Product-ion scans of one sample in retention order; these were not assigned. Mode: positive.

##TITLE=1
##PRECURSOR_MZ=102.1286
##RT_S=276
       No.        m/z   Relative
--------------------------------
         1    58.0675          3
         2    60.0470        100
         3    60.0834         22
         4   102.1284         99

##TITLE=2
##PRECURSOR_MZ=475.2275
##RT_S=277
       No.        m/z   Relative
--------------------------------
         1   147.0216          6
         2   165.0250          3
         3   335.1765          6
         4   363.1026          7
         5   417.1597         10
         6   418.1662         29
         7   419.1628        100
         8   475.2257         74

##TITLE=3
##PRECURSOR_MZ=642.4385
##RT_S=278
       No.        m/z   Relative
--------------------------------
         1   119.0853          6
         2   239.2346          5
         3   385.2943         12
         4   487.3352          6
         5   505.3502         22
         6   512.1945          9
         7   513.1929          7
         8   568.2423          3
         9   569.2446          3
        10   569.2621          5
        11   625.3166        100
        12   625.4084         40
        13   642.4369         31

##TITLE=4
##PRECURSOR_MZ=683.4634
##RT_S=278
       No.        m/z   Relative
--------------------------------
         1   510.1874          7
         2   511.1868         12
         3   566.2443          4
         4   567.2523         11
         5   621.3146          5
         6   622.3121         18
         7   623.3133        100
         8   683.4550         11

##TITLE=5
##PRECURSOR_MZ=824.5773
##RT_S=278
       No.        m/z   Relative
--------------------------------
         1   184.0720         20
         2   806.5687        100
         3   824.5774         92

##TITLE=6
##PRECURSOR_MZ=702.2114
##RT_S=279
       No.        m/z   Relative
--------------------------------
         1   207.0307          4
         2   223.0634         17
         3   266.9987         12
         4   281.0507         20
         5   297.0816         13
         6   315.0933          3
         7   341.0179         31
         8   355.0700         71
         9   371.1012         73
        10   429.0893         54
        11   445.1203         52
        12   463.1282          3
        13   519.1411          5
        14   643.2905          3
        15   644.2953          4
        16   667.1692         19
        17   685.1855          3
        18   702.2135        100

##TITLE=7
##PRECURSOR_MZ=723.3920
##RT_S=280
       No.        m/z   Relative
--------------------------------
         1   102.1287         33
         2   103.0862          5
         3   103.1325          8
         4   509.1822          3
         5   510.1845          4
         6   566.2556          6
         7   621.3093         25
         8   622.3138        100

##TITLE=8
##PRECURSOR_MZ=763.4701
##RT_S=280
       No.        m/z   Relative
--------------------------------
         1   143.1169         17
         2   143.1539        100
         3   621.3090          7
         4   622.4972          3
         5   643.2903         11
         6   703.3024         44
         7   721.3094          7
         8   722.2424          3
         9   722.2704          4

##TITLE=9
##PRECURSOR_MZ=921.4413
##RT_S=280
       No.        m/z   Relative
--------------------------------
         1   301.1407         18
         2   643.2932        100
         3   921.4465         68

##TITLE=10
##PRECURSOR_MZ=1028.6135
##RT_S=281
       No.        m/z   Relative
--------------------------------
         1   509.1841          4
         2   565.2470          7
         3   621.3106        100
         4   638.3372         51
         5  1028.6112         25

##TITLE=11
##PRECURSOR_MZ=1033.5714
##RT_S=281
       No.        m/z   Relative
--------------------------------
         1   413.2658         38
         2   643.2934         77
         3  1033.5691        100

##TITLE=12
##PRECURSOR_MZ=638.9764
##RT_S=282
       No.        m/z   Relative
--------------------------------
         1   223.0513         11
         2   271.2054          7
         3   279.1144         10
         4   335.1771         10
         5   397.0606          3
         6   453.1224         16
         7   454.1244          4
         8   509.1844         51
         9   510.1883         16
        10   565.2474         34
        11   566.2505         14
        12   621.3087        100
        13   622.3140         70

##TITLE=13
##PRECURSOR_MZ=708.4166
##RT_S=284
       No.        m/z   Relative
--------------------------------
         1    88.1133         47
         2   706.1565          3
         3   708.4116        100

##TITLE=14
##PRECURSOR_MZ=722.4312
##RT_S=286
       No.        m/z   Relative
--------------------------------
         1   101.1083          1
         2   102.1289         25
         3   509.1872          2
         4   565.2488          2
         5   621.3119         40
         6   722.4283        100

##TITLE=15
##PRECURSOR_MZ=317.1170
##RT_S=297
       No.        m/z   Relative
--------------------------------
         1    59.0661          2
         2    98.9760          1
         3   256.9670         18
         4   274.9728          6
         5   300.2291          1
         6   300.2548          3
         7   317.1149        100

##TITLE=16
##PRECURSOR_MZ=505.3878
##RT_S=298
       No.        m/z   Relative
--------------------------------
         1    59.0669          4
         2   193.1245          7
         3   221.1458         12
         4   263.1939         21
         5   291.1860          4
         6   343.2523         10
         7   347.2569         24
         8   375.2134         15
         9   376.2051         40
        10   403.3525         47
        11   417.3680        100
        12   427.3482         54
        13   445.3681         79
        14   445.3938         11
        15   473.4002          6
        16   488.3053         17
        17   488.3339         64
        18   488.3529         11

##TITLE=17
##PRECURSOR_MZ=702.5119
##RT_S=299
       No.        m/z   Relative
--------------------------------
         1   184.0731         16
         2   207.0336          1
         3   223.0661          1
         4   267.0029          2
         5   281.0524          4
         6   297.0668          1
         7   341.0248          1
         8   355.0694         12
         9   371.0987          5
        10   429.0830          5
        11   445.1281          4
        12   519.1404          1
        13   539.4284          1
        14   644.3098          2
        15   661.2748          1
        16   667.1552          3
        17   667.1749          1
        18   702.5047        100

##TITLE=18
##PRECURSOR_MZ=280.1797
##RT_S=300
       No.        m/z   Relative
--------------------------------
         1   121.0276          4
         2   122.0303          3
         3   149.0228        100
         4   150.0265         92
         5   205.0847          8
         6   206.0889         23

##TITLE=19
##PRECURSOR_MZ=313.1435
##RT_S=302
       No.        m/z   Relative
--------------------------------
         1    59.0610          4
         2    91.0537         65
         3   121.0252          4
         4   125.0624          4
         5   149.0224        100
         6   205.0875         33
         7   239.0652          4
         8   239.0801          7
         9   245.2290          5
        10   313.1424         66

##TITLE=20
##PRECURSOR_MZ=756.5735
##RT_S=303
       No.        m/z   Relative
--------------------------------
         1   184.0694         17
         2   184.0767          6
         3   271.2311          6
         4   301.1435          6
         5   313.2597          6
         6   366.3472         13
         7   515.4662          8
         8   545.5002         10
         9   545.5237         22
        10   573.4615          9
        11   597.5065         17
        12   639.4726         14
        13   697.5521          7
        14   698.5178         36
        15   698.5451         12
        16   738.5052         29
        17   738.5314          7
        18   756.5790        100

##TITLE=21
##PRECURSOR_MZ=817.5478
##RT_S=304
       No.        m/z   Relative
--------------------------------
         1   163.1106          5
         2   184.0695          2
         3   219.1743         10
         4   470.2289          4
         5   526.2880          3
         6   576.2679          9
         7   632.3298         17
         8   688.3876         52
         9   744.4501         12
        10   757.5174          2
        11   800.5205          4
        12   817.5469        100

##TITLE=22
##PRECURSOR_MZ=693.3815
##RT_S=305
       No.        m/z   Relative
--------------------------------
         1    59.0619         11
         2    88.1130         11
         3   184.0725         19
         4   301.1472         27
         5   302.1449         33
         6   302.1632          5
         7   303.1421         16
         8   413.2695         52
         9   414.2693        100
        10   415.2731         71

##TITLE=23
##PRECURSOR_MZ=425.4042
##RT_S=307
       No.        m/z   Relative
--------------------------------
         1    59.0631         24
         2    88.1131          5
         3    89.0549          5
         4   165.0947         55
         5   365.2797         30
         6   375.3725         31
         7   390.3080         21
         8   393.3658        100
         9   407.3375         21
        10   408.2596         11
        11   408.3722         43
        12   425.4018         33

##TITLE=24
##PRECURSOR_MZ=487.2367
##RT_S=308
       No.        m/z   Relative
--------------------------------
         1    59.0645          3
         2    97.0753          6
         3   147.0215         15
         4   165.0302          5
         5   209.0836          7
         6   417.1590        100
         7   487.2326         73

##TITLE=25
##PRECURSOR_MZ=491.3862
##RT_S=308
       No.        m/z   Relative
--------------------------------
         1    59.0627         24
         2   100.1133          3
         3   101.1074          4
         4   101.1176          1
         5   357.3058          9
         6   431.3255          2
         7   459.3453          2
         8   459.3741          1
         9   474.2982          1
        10   489.8325          2
        11   491.3861        100

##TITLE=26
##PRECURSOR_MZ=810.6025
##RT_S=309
       No.        m/z   Relative
--------------------------------
         1   184.0725         13
         2   750.4664          5
         3   752.5229         40
         4   792.5861         23
         5   810.5934        100

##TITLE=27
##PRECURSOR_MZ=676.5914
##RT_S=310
       No.        m/z   Relative
--------------------------------
         1   184.0729        100
         2   185.0763         30
         3   658.5378          7
         4   674.3955          3

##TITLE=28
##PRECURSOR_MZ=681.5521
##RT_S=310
       No.        m/z   Relative
--------------------------------
         1   468.4761          1
         2   474.4633          1
         3   492.4783          1
         4   498.4904         11
         5   509.1872          3
         6   565.2382          1
         7   621.3118          8
         8   622.4800         26
         9   664.4610          1
        10   681.5513        100

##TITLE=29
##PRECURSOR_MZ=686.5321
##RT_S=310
       No.        m/z   Relative
--------------------------------
         1   149.0241         33
         2   167.0367          8
         3   184.0729         27
         4   205.0869          9
         5   261.1468          6
         6   279.1611         36
         7   391.2853        100
         8   408.3054          5
         9   440.7967          3
        10   514.4676         16
        11   638.4597         26
        12   645.2865          3
        13   675.5435         98
        14   686.5263         50

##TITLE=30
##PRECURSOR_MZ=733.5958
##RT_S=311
       No.        m/z   Relative
--------------------------------
         1   184.0733         25
         2   675.5441        100
         3   733.5905         32

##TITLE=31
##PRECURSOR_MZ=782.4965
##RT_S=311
       No.        m/z   Relative
--------------------------------
         1   184.0731         43
         2   219.1710          6
         3   260.1682          5
         4   339.3004          4
         5   514.4458          7
         6   514.4672          5
         7   564.3333          9
         8   599.5100          4
         9   617.3978          5
        10   638.4523         28
        11   697.5222         95
        12   697.5922          5
        13   700.5213          5
        14   723.4530          7
        15   723.4864          7
        16   764.5323         20
        17   764.5674         71
        18   782.4960        100

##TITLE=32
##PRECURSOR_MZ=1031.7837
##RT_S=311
       No.        m/z   Relative
--------------------------------
         1   622.3076          2
         2   638.4539          1
         3   689.5855          2
         4   694.5234          7
         5   697.5151          9
         6   697.5457          4
         7   698.5095          1
         8   698.5430          2
         9   699.5193          1
        10   723.5542          1
        11  1028.4589          1
        12  1031.7836        100

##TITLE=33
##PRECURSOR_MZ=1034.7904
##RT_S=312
       No.        m/z   Relative
--------------------------------
         1   413.2785          4
         2   414.2702          5
         3   514.4635          4
         4   638.4529         19
         5   644.2748          4
         6   644.3094          4
         7   697.5263        100
         8   698.5151          3
         9   698.5369          7
        10  1034.7883         78

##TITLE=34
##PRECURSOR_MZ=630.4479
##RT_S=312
       No.        m/z   Relative
--------------------------------
         1   104.1100          2
         2   146.9824          1
         3   207.0314          2
         4   223.0629          2
         5   266.9994          1
         6   281.0415          1
         7   281.0551          2
         8   297.0849          2
         9   352.3532          2
        10   355.0681          7
        11   371.1069          8
        12   425.3882          1
        13   425.4185          1
        14   429.0946          1
        15   445.1274          1
        16   571.3735         21
        17   628.4475          1
        18   630.4482        100

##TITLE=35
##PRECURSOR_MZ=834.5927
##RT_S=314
       No.        m/z   Relative
--------------------------------
         1   184.0728          4
         2   236.2377          3
         3   264.2733          1
         4   474.4689          3
         5   492.4776         14
         6   510.4874          2
         7   649.5334          1
         8   723.5439          1
         9   774.4576          1
        10   774.5253          2
        11   775.4368          1
        12   775.4969          3
        13   775.5336          2
        14   776.5174          1
        15   776.5798          2
        16   816.5845         21
        17   816.6613          1
        18   834.5844        100

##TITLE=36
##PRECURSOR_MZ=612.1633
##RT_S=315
       No.        m/z   Relative
--------------------------------
         1   207.0322         13
         2   223.0631         31
         3   266.9989          6
         4   281.0508        100
         5   297.0825         66
         6   299.0606         11
         7   355.0699         96
         8   371.1008          7
         9   373.0807         10
        10   595.1359         32
        11   612.1641         92

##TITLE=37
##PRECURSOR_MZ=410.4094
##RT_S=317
       No.        m/z   Relative
--------------------------------
         1    59.0615         20
         2    59.0735          3
         3    86.0958          5
         4   132.1364          3
         5   149.0196         17
         6   149.0378          8
         7   150.0288         14
         8   151.0225          3
         9   151.0407          5
        10   168.0378         15
        11   169.0380          3
        12   352.3376          2
        13   352.3681          5
        14   393.2732         10
        15   393.2981         28
        16   393.3715         20
        17   410.4107        100

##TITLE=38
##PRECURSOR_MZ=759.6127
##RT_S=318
       No.        m/z   Relative
--------------------------------
         1   184.0726         21
         2   701.5580        100
         3   759.6060         24

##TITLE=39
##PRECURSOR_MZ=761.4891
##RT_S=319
       No.        m/z   Relative
--------------------------------
         1   184.0721         19
         2   185.0751          4
         3   702.5670         15
         4   703.5627        100
         5   723.5432          8
         6   731.5254          4

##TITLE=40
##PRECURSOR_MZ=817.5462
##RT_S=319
       No.        m/z   Relative
--------------------------------
         1   179.1028          1
         2   184.0736          1
         3   217.1586          5
         4   219.1730         31
         5   346.1750          6
         6   508.2750          1
         7   564.3422         23
         8   576.2686          3
         9   632.3330         10
        10   660.3987          1
        11   688.3929          7
        12   688.4191          2
        13   723.5336          2
        14   744.4562          9
        15   759.5712         10
        16   782.5165          9
        17   799.5909          2
        18   817.5407        100

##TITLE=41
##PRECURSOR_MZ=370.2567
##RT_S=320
       No.        m/z   Relative
--------------------------------
         1    59.0639          2
         2    71.0859          2
         3    86.0968          1
         4   118.9169          2
         5   162.9456         25
         6   184.0754          3
         7   222.0223          4
         8   244.1600          2
         9   262.2478          2
        10   262.2593         10
        11   294.2212          6
        12   328.0779          3
        13   335.3251         10
        14   353.3312         10
        15   353.3485          6
        16   361.2541         32
        17   370.2580        100

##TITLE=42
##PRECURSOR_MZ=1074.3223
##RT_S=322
       No.        m/z   Relative
--------------------------------
         1   541.4759          5
         2   664.4646         17
         3   665.4809          5
         4   723.5396        100
         5   724.5410         51
         6  1074.3181         88

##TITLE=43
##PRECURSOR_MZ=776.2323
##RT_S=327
       No.        m/z   Relative
--------------------------------
         1   207.0325          4
         2   221.0849          3
         3   223.0640         15
         4   267.0001         12
         5   281.0522         37
         6   297.0833         16
         7   341.0192         30
         8   355.0711         71
         9   371.1024         90
        10   389.1128          8
        11   415.0363          7
        12   429.0901         50
        13   445.1215         54
        14   503.1089         38
        15   519.1398         15
        16   725.1652          3
        17   741.1970         39
        18   776.2325        100

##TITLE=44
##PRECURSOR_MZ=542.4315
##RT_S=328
       No.        m/z   Relative
--------------------------------
         1    59.0605          1
         2   114.0655         26
         3   165.0877          4
         4   196.9807          2
         5   225.0073         12
         6   235.0246          8
         7   253.0468          5
         8   281.0484          3
         9   477.2780         14
        10   493.4278          3
        11   495.3160          3
        12   507.3255         21
        13   507.3467         12
        14   507.5034          3
        15   525.3411         13
        16   525.4418          8
        17   525.4720          8
        18   542.4330        100

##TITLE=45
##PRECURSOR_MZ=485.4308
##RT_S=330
       No.        m/z   Relative
--------------------------------
         1    59.0630         25
         2   256.2662          3
         3   266.2788          1
         4   384.3432          1
         5   467.3633          2
         6   468.4144         11
         7   485.4320        100

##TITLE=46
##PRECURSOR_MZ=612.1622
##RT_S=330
       No.        m/z   Relative
--------------------------------
         1   207.0328         13
         2   223.0656         24
         3   281.0503         52
         4   297.0822         25
         5   299.0657          8
         6   355.0670         70
         7   371.1055         27
         8   431.0694          4
         9   489.0443          2
        10   505.0926         12
        11   595.1281         26
        12   595.1599          5
        13   612.1653        100

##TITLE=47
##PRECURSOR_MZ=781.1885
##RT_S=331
       No.        m/z   Relative
--------------------------------
         1   184.0733         13
         2   185.0742          2
         3   355.0675          1
         4   356.0724          2
         5   357.0551          1
         6   357.0721          2
         7   358.0656          3
         8   359.0592          1
         9   372.1083          2
        10   373.1025          2
        11   374.1011          2
        12   433.0826          1
        13   447.1089          2
        14   448.1226          2
        15   449.1208          1
        16   506.1041          1
        17   746.1889          4
        18   781.1938        100

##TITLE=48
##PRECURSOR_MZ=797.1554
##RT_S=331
       No.        m/z   Relative
--------------------------------
         1   184.0757          7
         2   465.2359          7
         3   613.4565          5
         4   613.4799         10
         5   614.4848         16
         6   614.5087          2
         7   653.4839          6
         8   711.5585         11
         9   712.5257          8
        10   712.5608         10
        11   737.4696         12
        12   737.5151          3
        13   738.4717         16
        14   738.5070          1
        15   797.1628        100

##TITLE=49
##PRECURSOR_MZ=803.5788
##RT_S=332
       No.        m/z   Relative
--------------------------------
         1   219.1741        100
         2   220.1780         81
         3   221.1807         20
         4   413.2674         14
         5   620.4677         12
         6   730.4691          5
         7   744.4674         16
         8   786.5312         36

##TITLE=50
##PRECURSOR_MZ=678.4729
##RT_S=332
       No.        m/z   Relative
--------------------------------
         1   184.0726        100
         2   185.0674          3
         3   185.0798          4
         4   291.2469          3
         5   335.2567          5
         6   580.5274          8
         7   618.2076          6
         8   661.4394         10
         9   661.4554         22

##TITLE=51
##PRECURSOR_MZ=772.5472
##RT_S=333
       No.        m/z   Relative
--------------------------------
         1   184.0722         10
         2   529.4645          1
         3   653.4539          1
         4   653.4803          1
         5   711.5334          1
         6   711.5687          1
         7   712.5392         12
         8   713.4779          1
         9   743.5816          1
        10   770.0624          1
        11   770.0891          1
        12   770.1420          1
        13   772.5479        100

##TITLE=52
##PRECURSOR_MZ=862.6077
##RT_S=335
       No.        m/z   Relative
--------------------------------
         1   184.0726          8
         2   802.5366          3
         3   804.5543        100
         4   862.6052         41

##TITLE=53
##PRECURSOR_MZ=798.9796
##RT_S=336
       No.        m/z   Relative
--------------------------------
         1   149.0187         22
         2   149.0265         14
         3   184.0745        100
         4   391.2810         54
         5   391.2989         43
         6   408.4315         16

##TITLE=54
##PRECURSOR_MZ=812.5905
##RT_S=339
       No.        m/z   Relative
--------------------------------
         1   184.0723         15
         2   752.5188          6
         3   754.5380        100
         4   794.6003         14
         5   812.5979         66

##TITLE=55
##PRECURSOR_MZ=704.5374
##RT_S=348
       No.        m/z   Relative
--------------------------------
         1   124.9998          5
         2   184.0729        100
         3   185.0759         40
         4   686.5710         11
         5   702.3323          5

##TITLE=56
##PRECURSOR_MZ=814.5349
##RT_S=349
       No.        m/z   Relative
--------------------------------
         1   184.0730         11
         2   756.5544        100

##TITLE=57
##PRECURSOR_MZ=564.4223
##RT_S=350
       No.        m/z   Relative
--------------------------------
         1   102.9860          3
         2   120.9960         25
         3   167.1812          4
         4   169.1983          3
         5   193.0154         20
         6   211.0265          6
         7   289.1747         15
         8   289.1917          8
         9   361.2007         11
        10   379.2121         10
        11   379.2295          6
        12   547.4022         84
        13   564.4300        100

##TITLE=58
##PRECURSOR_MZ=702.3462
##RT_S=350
       No.        m/z   Relative
--------------------------------
         1   166.0602          7
         2   184.0740        100
         3   185.0759         11
         4   341.0238         13
         5   355.0682         13
         6   445.1086          9
         7   685.5546          7

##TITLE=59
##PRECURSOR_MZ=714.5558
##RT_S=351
       No.        m/z   Relative
--------------------------------
         1   184.0729         24
         2   520.5007          4
         3   542.4886         17
         4   573.4874         28
         5   666.4805         36
         6   703.5696        100
         7   714.5455         71

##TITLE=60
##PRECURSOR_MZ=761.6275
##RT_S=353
       No.        m/z   Relative
--------------------------------
         1   184.0735         23
         2   703.5744        100
         3   761.6198         21

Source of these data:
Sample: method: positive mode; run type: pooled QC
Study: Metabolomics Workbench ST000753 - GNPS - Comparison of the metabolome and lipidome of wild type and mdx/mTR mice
